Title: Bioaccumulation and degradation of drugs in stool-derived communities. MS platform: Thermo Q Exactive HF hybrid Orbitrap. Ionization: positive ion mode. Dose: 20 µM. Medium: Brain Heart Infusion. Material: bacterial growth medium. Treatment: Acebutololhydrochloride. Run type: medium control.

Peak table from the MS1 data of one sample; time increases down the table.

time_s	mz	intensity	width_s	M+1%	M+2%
98	379.106	4.7e5	5	-	-
98	60.783	4.3e5	8	-	-
98	117.066	4.0e5	6	-	-
99	60.045	4.2e6	19	-	-
99	195.113	1.6e6	5	-	-
99	165.102	1.3e6	6	-	-
99	235.987	8.1e5	5	-	-
99	137.059	3.8e6	6	-	-
99	428.214	9.1e5	3	-	-
99	155.118	8.7e5	3	-	-
99	103.055	4.5e5	2	-	-
99	230.122	3.3e5	4	-	-
100	222.113	2.7e6	4	20	-
100	97.076	2.6e6	6	-	-
100	354.134	1.9e6	3	18	-
100	171.113	7.9e5	4	-	-
100	285.144	6.6e5	6	-	-
100	541.122	6.1e5	2	-	-
100	212.128	5.9e5	4	-	-
100	115.087	5.5e5	5	-	-
100	253.155	5.3e5	4	-	-
100	223.988	3.8e5	4	-	-
100	536.308	3.5e5	3	-	-
100	210.058	3.3e5	1	-	-
100	379.172	2.2e6	2	20	-
100	345.002	1.2e6	4	-	-
100	258.135	9.4e5	2	-	-
100	113.108	9.0e5	7	-	-
100	232.144	6.9e5	7	-	-
100	137.107	6.0e5	7	-	-
100	328.916	5.1e5	8	-	-
100	216.102	5.0e5	3	-	-
100	265.117	3.4e5	2	-	-
100	186.087	4.2e6	4	11	-
100	229.118	2.4e6	5	-	-
100	169.061	1.8e6	4	-	-
100	192.159	1.2e6	4	-	-
100	241.062	8.9e5	3	-	-
100	281.033	6.4e5	4	-	-
100	279.117	5.1e5	4	-	-
100	355.118	5.0e5	3	-	-
100	377.100	4.8e5	2	-	-
100	99.056	4.6e5	5	-	-
100	435.035	4.3e5	2	-	-
100	286.012	4.3e5	4	-	-
100	198.087	3.9e5	5	-	-
100	175.087	3.4e5	4	-	-
101	74.097	4.6e6	2	-	-
101	273.084	4.6e6	2	-	-
101	111.056	2.8e6	15	-	-
101	155.081	2.6e6	5	8	-
101	295.066	1.3e6	3	-	-
101	175.002	1.1e6	3	-	-
101	245.077	1.1e6	3	-	-
101	217.118	1.0e6	4	-	-
101	179.118	8.9e5	18	-	-
101	277.997	8.0e5	4	-	-
101	215.102	7.5e5	7	-	-
101	340.023	7.3e5	4	-	-
101	189.113	5.8e5	6	-	-
101	484.076	4.9e5	2	-	-
101	543.065	4.4e5	2	-	-
101	96.045	3.9e5	6	-	-
101	302.171	3.7e5	8	-	-
101	194.081	3.6e5	3	-	-
101	168.066	3.5e5	3	-	-
101	138.043	2.9e6	4	-	-
101	113.035	2.1e6	4	-	-
101	170.081	1.2e6	4	-	-
101	128.082	9.6e5	3	-	-
101	264.138	8.9e5	3	-	-
101	267.170	7.4e5	5	-	-
101	257.150	4.8e5	4	-	-
101	140.071	4.1e5	4	-	-
101	415.197	4.1e5	4	-	-
101	188.165	4.1e5	8	-	-
101	275.160	3.9e5	4	-	-
101	211.090	3.4e5	2	-	-
101	137.497	3.4e5	2	-	-
102	120.056	2.9e6	4	-	-
102	278.114	2.8e6	4	-	-
102	102.103	2.7e6	4	-	-
102	118.123	1.6e6	5	-	-
102	182.104	1.6e6	3	-	-
102	236.971	1.3e6	4	-	-
102	486.177	9.7e5	2	33	-
102	225.160	8.6e5	8	-	-
102	170.092	8.3e5	3	-	-
102	302.114	8.1e5	4	-	-
102	259.079	7.6e5	3	-	-
102	129.066	3.6e5	6	-	-
102	165.079	3.6e5	3	-	-
102	260.185	3.3e5	3	-	-
102	161.107	6.5e5	4	-	-
102	282.155	6.4e5	3	-	-
102	210.135	6.1e5	2	-	-
102	297.146	5.5e5	2	-	-
102	133.061	4.9e5	2	-	-
102	84.081	4.5e6	5	-	-
102	146.071	2.9e6	5	-	-
102	254.123	2.4e6	3	-	-
102	284.139	2.2e6	4	-	-
102	144.081	2.0e6	3	-	-
102	213.123	1.7e6	4	-	-
102	199.189	1.1e6	11	-	-
102	458.062	1.1e6	2	-	-
102	119.035	7.9e5	5	-	-
102	346.187	6.3e5	2	-	-
102	163.060	6.3e5	3	-	-
102	566.093	6.1e5	2	-	-
102	237.097	6.0e5	3	-	-
102	130.159	5.9e5	10	-	-
102	185.129	5.1e5	4	-	-
102	222.085	5.0e5	4	-	-
102	323.197	4.7e5	4	-	-
102	451.161	4.5e5	3	-	-
102	146.081	3.8e5	5	-	-
102	178.073	3.6e5	5	-	-
103	67.026	3.8e6	5	-	-
103	128.107	2.7e6	5	-	-
103	363.050	2.3e6	6	-	-
103	229.097	1.0e6	6	-	-
103	125.090	7.1e5	8	-	-
103	213.135	5.4e5	5	-	-
103	131.060	4.5e5	2	-	-
103	230.129	4.3e5	4	-	-
103	136.076	1.2e6	3	-	-
103	467.200	9.5e5	3	-	-
103	313.162	7.7e5	4	-	-
103	319.162	7.0e5	2	-	-
103	67.276	6.5e5	5	-	-
103	87.092	6.3e5	2	-	-
103	145.061	4.1e5	3	-	-
103	134.071	3.4e5	4	-	-
103	327.008	3.3e5	5	-	-
104	245.128	7.9e5	6	-	-
104	350.156	7.6e5	5	-	-
104	92.037	5.0e5	7	-	-
104	156.138	4.5e5	7	-	-
104	207.113	4.0e5	4	-	-
104	160.108	2.0e6	4	-	-
104	589.120	1.3e6	5	-	-
104	296.033	1.1e6	7	-	-
104	113.725	1.1e6	3	-	-
104	89.507	7.3e5	6	-	-
104	124.076	7.0e5	6	-	-
104	251.176	6.7e5	3	-	-
104	266.878	5.5e5	4	-	-
104	212.074	5.3e5	4	-	-
104	274.274	5.2e5	12	-	-
104	265.191	4.9e5	3	-	-
104	534.104	4.3e5	3	-	-
104	83.061	4.2e6	6	-	-
104	110.020	4.0e6	18	-	-
104	90.055	2.2e6	20	-	-
104	268.028	1.4e6	4	-	-
104	213.087	1.3e6	3	-	-
104	201.087	1.1e6	4	-	-
104	635.161	7.2e5	3	-	-
104	67.277	5.1e5	3	-	-
104	215.088	4.4e5	4	-	-
105	522.103	2.3e6	3	23	-
105	268.189	1.0e6	2	-	-
105	309.229	4.9e5	4	-	-
105	481.124	4.0e5	2	-	-
105	116.144	2.9e6	12	-	-
105	368.029	2.6e6	7	20	-
105	100.112	2.0e6	6	-	-
105	195.161	1.0e6	3	-	-
105	186.124	9.9e5	4	-	-
105	269.186	9.6e5	5	-	-
105	110.522	4.8e5	6	-	-
106	230.144	3.2e6	3	-	-
106	440.109	1.7e6	2	-	-
106	327.050	1.1e6	3	-	-
106	130.106	9.2e5	3	-	-
106	60.064	8.8e5	8	-	-
106	435.082	2.6e6	4	-	-
106	104.071	1.1e6	3	-	-
106	100.087	8.8e5	2	-	-
106	255.017	1.3e6	3	-	-
106	136.048	1.3e6	4	-	-
106	261.145	1.3e6	4	-	-
106	175.119	5.8e5	10	-	-
107	158.027	1.4e6	36	-	-
107	292.129	1.3e6	2	-	-
107	170.129	7.1e5	3	-	-
107	203.129	5.3e5	2	-	-
107	360.159	4.6e5	5	-	-
107	89.042	3.4e6	3	-	-
107	103.809	2.1e6	5	-	-
107	113.964	1.3e6	13	-	-
107	246.170	6.2e5	4	-	-
108	106.069	3.3e6	4	-	-
108	102.092	3.1e6	5	-	-
108	104.405	3.2e6	4	-	-
108	103.810	2.9e6	3	26	-
108	312.192	2.5e6	4	-	-
108	164.057	9.2e5	2	-	-
108	127.087	8.7e5	5	-	-
